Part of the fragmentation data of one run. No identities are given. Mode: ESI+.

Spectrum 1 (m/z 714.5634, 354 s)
(184.0732,44)
(542.4897,26)
(666.4814,47)
(703.5695,100)
(704.5672,6)

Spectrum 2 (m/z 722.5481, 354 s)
(86.0977,1)
(184.0739,3)
(280.2675,2)
(346.0106,1)
(418.2083,1)
(462.7936,2)
(502.4947,8)
(503.4930,1)
(520.5079,10)
(638.4326,2)
(652.4296,1)
(682.4354,2)
(693.0128,8)
(703.5577,1)
(720.2256,1)
(722.5455,100)

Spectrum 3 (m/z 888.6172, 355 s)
(184.0733,8)
(627.5290,12)
(628.5349,48)
(830.5609,100)

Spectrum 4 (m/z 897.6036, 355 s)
(184.0730,19)
(703.5710,100)
(897.5974,18)

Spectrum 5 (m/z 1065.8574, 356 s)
(184.0718,20)
(666.4741,20)
(703.5686,100)
(725.5555,92)
(780.5502,6)

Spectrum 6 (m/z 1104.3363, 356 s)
(184.0735,15)
(542.4884,4)
(666.4807,15)
(703.5713,100)
(725.5538,94)
(726.5616,8)
(743.4409,11)
(780.5444,7)
(780.5715,9)
(802.5132,8)
(802.5428,7)
(1104.3229,47)

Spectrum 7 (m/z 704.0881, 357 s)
(125.0002,5)
(184.0733,100)
(185.0765,11)

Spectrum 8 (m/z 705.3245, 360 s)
(184.0733,100)
(185.0763,36)
(186.0777,15)
(687.5670,5)

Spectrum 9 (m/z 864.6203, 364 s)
(184.0733,11)
(806.5667,100)
(864.6158,18)

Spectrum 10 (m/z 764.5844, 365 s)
(184.0736,20)
(623.5015,16)
(706.5361,100)

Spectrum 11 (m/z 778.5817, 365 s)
(146.9814,6)
(184.0737,37)
(185.0753,8)
(573.4871,14)
(595.4683,88)
(719.4623,100)

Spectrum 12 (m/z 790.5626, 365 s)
(184.0736,16)
(369.3518,90)
(404.3877,33)
(649.5228,4)
(732.5540,20)
(790.5687,100)

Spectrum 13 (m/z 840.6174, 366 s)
(184.0736,12)
(782.5667,100)
(840.6182,16)

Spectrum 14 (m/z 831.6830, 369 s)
(184.0739,50)
(185.0761,5)
(550.4889,3)
(626.5027,3)
(626.5300,3)
(646.4844,5)
(647.4941,8)
(648.4958,17)
(732.5545,31)
(771.4884,15)
(772.4825,34)
(773.5734,5)
(806.5528,3)
(831.6918,100)

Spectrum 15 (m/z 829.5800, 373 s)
(184.0732,6)
(624.5065,8)
(645.4848,13)
(646.4865,83)
(769.4709,8)
(770.4785,100)
(771.5710,13)

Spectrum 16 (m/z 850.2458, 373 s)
(184.0733,7)
(221.0827,3)
(223.0639,4)
(266.9991,6)
(281.0511,14)
(297.0826,3)
(299.0581,3)
(341.0174,13)
(355.0690,53)
(371.1013,33)
(415.0420,3)
(429.0862,21)
(445.1203,25)
(463.1208,3)
(503.1101,5)
(519.1414,4)
(577.1368,2)
(646.4784,4)
(792.5654,4)
(806.5742,6)
(815.2113,14)
(815.2499,5)
(850.2512,100)

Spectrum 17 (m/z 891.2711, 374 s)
(59.0620,8)
(184.0722,16)
(614.5421,6)
(832.5756,24)
(832.6237,7)
(833.5857,100)
(874.6110,6)
(891.2742,56)

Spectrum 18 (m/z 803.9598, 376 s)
(184.0730,58)
(185.0761,6)
(621.4774,7)
(745.4740,8)
(782.5651,100)
(783.5684,95)
(784.5704,23)

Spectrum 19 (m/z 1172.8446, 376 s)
(184.0728,11)
(758.5680,32)
(759.5734,11)
(780.5488,26)
(781.5565,13)
(782.5660,100)
(783.5680,17)
(804.5489,45)
(805.5599,22)
(806.5628,16)
(1172.8374,27)

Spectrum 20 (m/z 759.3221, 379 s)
(86.0983,4)
(125.0007,10)
(184.0736,100)
(184.9633,6)
(185.0762,32)
(757.1327,15)

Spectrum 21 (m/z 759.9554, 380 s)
(86.0981,4)
(125.0006,10)
(184.0735,100)
(184.9630,5)
(185.0763,36)
(757.1349,12)

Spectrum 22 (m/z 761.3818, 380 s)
(184.0740,100)
(185.0769,44)
(186.0782,31)
(187.0812,4)
(759.1318,5)

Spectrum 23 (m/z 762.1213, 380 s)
(184.0739,100)
(185.0772,44)
(186.0780,38)
(187.0811,7)

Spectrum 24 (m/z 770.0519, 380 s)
(184.0731,24)
(579.5346,14)
(580.5356,100)
(581.5389,36)
(597.4830,6)
(598.4886,5)
(721.4750,9)
(722.4789,7)
(752.5526,7)
(758.5663,59)
(759.5681,47)
(760.5741,4)
(770.0583,7)

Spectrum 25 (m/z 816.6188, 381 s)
(184.0739,14)
(758.5677,100)
(816.6209,14)

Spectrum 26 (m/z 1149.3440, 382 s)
(184.0728,8)
(758.5663,100)
(759.5670,12)
(780.5469,7)
(781.5529,7)
(782.5659,50)

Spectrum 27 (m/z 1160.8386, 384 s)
(184.0738,16)
(597.4783,4)
(721.4911,4)
(722.4797,5)
(745.4860,6)
(758.5666,100)
(759.5689,36)
(780.5491,92)
(781.5523,49)
(782.5665,69)
(783.5699,16)
(804.5484,52)
(805.5498,25)
(806.5688,5)
(1160.8376,51)

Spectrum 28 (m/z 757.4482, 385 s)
(184.0730,100)
(185.0766,10)

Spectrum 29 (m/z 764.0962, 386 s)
(184.0715,5)
(579.5317,62)
(623.4995,100)

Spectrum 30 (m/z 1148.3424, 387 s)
(184.0732,10)
(721.4748,6)
(746.5644,13)
(758.5659,100)
(759.5668,8)
(780.5469,94)
(781.5438,6)
(1148.3304,30)

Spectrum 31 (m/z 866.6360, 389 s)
(184.0738,11)
(808.5844,100)
(866.6348,17)

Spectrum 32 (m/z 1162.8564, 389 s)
(184.0744,15)
(747.5736,5)
(758.5662,100)
(759.5713,48)
(760.5676,6)
(780.5451,5)
(782.5677,29)
(783.5688,16)
(784.5802,47)
(785.5864,20)
(786.5864,5)
(808.5823,28)
(809.5864,15)
(1162.8414,9)

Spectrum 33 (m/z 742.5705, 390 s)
(184.0736,15)
(599.5025,4)
(600.5064,5)
(601.5117,61)
(742.5612,100)

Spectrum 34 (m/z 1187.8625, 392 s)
(184.0734,13)
(623.4978,4)
(747.4879,5)
(758.5695,10)
(759.5717,7)
(772.5750,10)
(773.5831,4)
(782.5651,10)
(783.5703,6)
(784.5828,100)
(785.5858,42)
(786.5878,5)
(806.5648,67)
(807.5689,36)
(808.5795,32)
(809.5881,12)
(1187.8591,27)

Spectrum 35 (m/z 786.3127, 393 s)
(125.0001,5)
(184.0732,100)
(185.0763,40)
(186.0779,15)
(784.0579,8)

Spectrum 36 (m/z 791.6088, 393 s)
(184.0738,100)
(185.0764,13)
(605.5479,7)
(606.5482,49)
(650.5217,9)
(733.6052,5)
(758.5662,15)
(782.5675,17)
(784.5838,12)

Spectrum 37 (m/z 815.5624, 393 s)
(184.0731,12)
(478.3239,4)
(504.3411,1)
(504.3654,1)
(506.3421,2)
(506.3820,2)
(524.3126,1)
(528.3365,3)
(601.5134,3)
(610.5211,2)
(629.5435,2)
(630.5397,5)
(630.5679,3)
(632.5103,2)
(673.4412,1)
(755.5717,2)
(756.4755,3)
(756.5012,7)
(757.5356,1)
(757.5665,4)
(758.5486,2)
(784.6038,3)
(791.6008,2)
(806.5405,1)
(808.5510,2)
(808.5735,2)
(812.9554,3)
(815.5624,100)

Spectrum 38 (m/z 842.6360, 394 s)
(184.0733,12)
(784.5797,100)
(842.6334,14)

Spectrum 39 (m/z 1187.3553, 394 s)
(184.0731,8)
(758.5641,13)
(759.5729,4)
(772.5773,24)
(780.5425,5)
(782.5646,12)
(783.5693,4)
(784.5792,100)
(785.5843,16)
(806.5621,49)
(807.5695,9)
(808.5826,33)
(809.5729,4)
(809.6018,5)
(830.5627,4)
(1187.3516,31)

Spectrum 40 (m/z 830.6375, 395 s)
(184.0726,16)
(647.4951,31)
(771.4895,33)
(772.5805,100)

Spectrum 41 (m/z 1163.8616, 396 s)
(184.0727,13)
(731.5994,6)
(732.6074,5)
(734.5734,5)
(753.5818,4)
(758.5635,46)
(759.5684,28)
(766.5703,7)
(767.5668,7)
(784.5811,100)
(785.5816,54)
(786.5883,4)
(808.5725,6)
(809.5830,5)
(1163.8511,17)

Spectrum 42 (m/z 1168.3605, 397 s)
(184.0720,17)
(731.6047,20)
(732.6078,24)
(733.6127,12)
(734.5699,20)
(758.5647,38)
(759.5628,26)
(760.5602,9)
(766.5692,26)
(767.5733,20)
(768.5815,7)
(772.5832,4)
(784.5782,100)
(785.5810,54)
(786.5893,16)
(806.5539,5)
(808.5779,5)
(810.6011,4)
(1168.3453,34)

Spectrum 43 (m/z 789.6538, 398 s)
(184.0732,32)
(730.4838,16)
(731.6028,100)

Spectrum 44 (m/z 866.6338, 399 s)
(184.0734,11)
(808.5817,100)
(866.6313,20)

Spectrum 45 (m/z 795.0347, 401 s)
(184.0735,99)
(185.0766,23)
(186.0782,9)
(611.4990,8)
(735.4916,9)
(735.5735,11)
(736.4878,4)
(736.5728,100)
(737.5797,6)
(784.5859,4)
(785.5760,6)
(786.5933,5)

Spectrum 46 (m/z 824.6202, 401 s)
(184.0734,22)
(766.5722,100)
(824.6107,71)

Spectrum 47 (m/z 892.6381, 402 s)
(184.0731,10)
(832.5366,17)
(834.5975,100)
(892.6418,20)

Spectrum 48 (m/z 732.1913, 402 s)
(184.0737,100)
(185.0763,13)

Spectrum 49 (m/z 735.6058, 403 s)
(124.9999,5)
(184.0732,100)
(185.0764,39)
(733.2057,10)

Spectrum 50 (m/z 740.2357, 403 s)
(184.0771,9)
(313.2741,10)
(599.5032,100)

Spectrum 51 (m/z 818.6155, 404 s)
(184.0740,19)
(760.5825,100)
(818.6097,46)

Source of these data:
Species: Homo sapiens
Clinical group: healthy control
Material: fasted plasma
Method: positive mode QTOF
Study: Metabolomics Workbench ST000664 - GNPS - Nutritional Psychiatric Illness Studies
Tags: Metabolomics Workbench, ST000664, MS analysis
